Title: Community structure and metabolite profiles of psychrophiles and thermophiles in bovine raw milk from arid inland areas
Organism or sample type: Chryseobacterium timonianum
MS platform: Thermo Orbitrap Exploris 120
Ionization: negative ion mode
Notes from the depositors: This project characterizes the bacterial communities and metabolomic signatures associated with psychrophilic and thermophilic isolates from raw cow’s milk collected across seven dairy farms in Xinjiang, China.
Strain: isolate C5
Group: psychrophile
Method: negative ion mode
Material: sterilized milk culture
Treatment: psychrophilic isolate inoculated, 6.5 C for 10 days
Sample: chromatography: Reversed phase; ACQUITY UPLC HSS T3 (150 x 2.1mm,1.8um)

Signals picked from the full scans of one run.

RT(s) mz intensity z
412 617.3863 2.4e5 -
412 591.2982 1.7e5 -
412 409.4059 1.2e5 -
412 736.5267 1.7e5 -
412 294.1800 1.6e5 -
412 731.5445 1.5e5 -
412 686.4777 1.4e5 -
412 213.9642 1.0e5 -
412 351.2214 9.3e4 -
412 862.6634 2.0e5 -
412 459.2797 1.9e5 -
412 609.4056 1.7e5 -
412 842.5928 1.7e5 -
412 762.5378 1.3e5 -
412 745.5048 1.2e5 -
412 508.1051 1.1e5 -
413 515.2183 2.4e5 -
413 748.5275 2.2e5 -
413 477.3264 2.2e5 -
413 670.4564 1.9e5 -
413 733.5041 1.8e5 -
413 788.5478 1.7e5 -
413 868.6458 1.7e5 -
413 810.6144 1.6e5 -
413 269.2130 1.5e5 -
413 600.4325 1.4e5 -
413 709.4601 1.4e5 -
413 580.8676 1.3e5 -
413 643.3689 1.2e5 -
413 612.1170 1.2e5 -
413 527.3185 1.2e5 -
413 272.9714 1.0e5 -
413 104.5275 9.5e4 -
413 569.3698 1.5e5 -
413 693.4520 1.5e5 -
413 902.5243 1.5e5 -
413 689.4233 1.4e5 -
413 807.5921 1.4e5 -
413 589.1241 1.4e5 -
413 976.7378 1.3e5 -
413 449.1354 1.1e5 -
413 411.3853 1.1e5 -
413 783.5933 1.2e5 -
414 758.3585 1.2e5 -
414 712.4886 2.1e5 -
414 408.1908 1.3e5 -
414 377.2329 1.3e5 -
414 833.5212 2.1e5 -
414 371.2238 1.8e5 -
414 379.1921 1.5e5 -
414 295.2650 1.5e5 -
414 509.1709 1.2e5 -
414 733.3634 1.0e5 -
414 622.1921 9.7e4 -
415 475.3441 2.2e5 -
415 453.2296 1.7e5 -
415 749.5342 1.7e5 -
415 757.5769 1.6e5 -
415 740.5251 1.5e5 -
415 597.1576 1.4e5 -
415 631.3052 1.3e5 -
415 582.8829 1.3e5 -
415 692.1385 2.1e5 -
415 327.1129 1.5e5 -
415 725.4956 1.5e5 -
415 699.9822 1.4e5 -
415 649.3158 1.4e5 -
415 700.4158 1.3e5 -
415 325.2181 1.3e5 -
415 621.2753 1.2e5 -
415 576.4324 1.1e5 -
415 639.4356 1.4e5 -
415 937.5349 1.3e5 -
415 465.3424 1.2e5 -
415 239.0675 1.0e5 -
415 311.1695 1.4e5 -
415 641.2002 1.3e5 -
415 756.5588 1.2e5 -
415 347.0116 1.1e5 -
415 763.6083 1.1e5 -
416 461.0808 2.0e5 -
416 748.5878 1.9e5 -
416 914.7193 1.3e5 -
416 341.2128 2.4e5 -
416 395.2602 2.2e5 -
416 813.3392 1.4e5 -
416 931.7213 2.1e5 -
416 487.3443 1.8e5 -
416 803.5654 1.8e5 -
416 700.1703 1.6e5 -
416 629.5200 1.6e5 -
416 441.1927 1.5e5 -
416 515.3391 1.4e5 -
416 369.1750 1.1e5 -
417 339.1233 2.0e5 -
417 579.1444 1.9e5 -
417 583.1217 1.9e5 -
417 853.1849 1.5e5 -
417 954.7492 1.4e5 -
417 112.9859 1.3e5 -
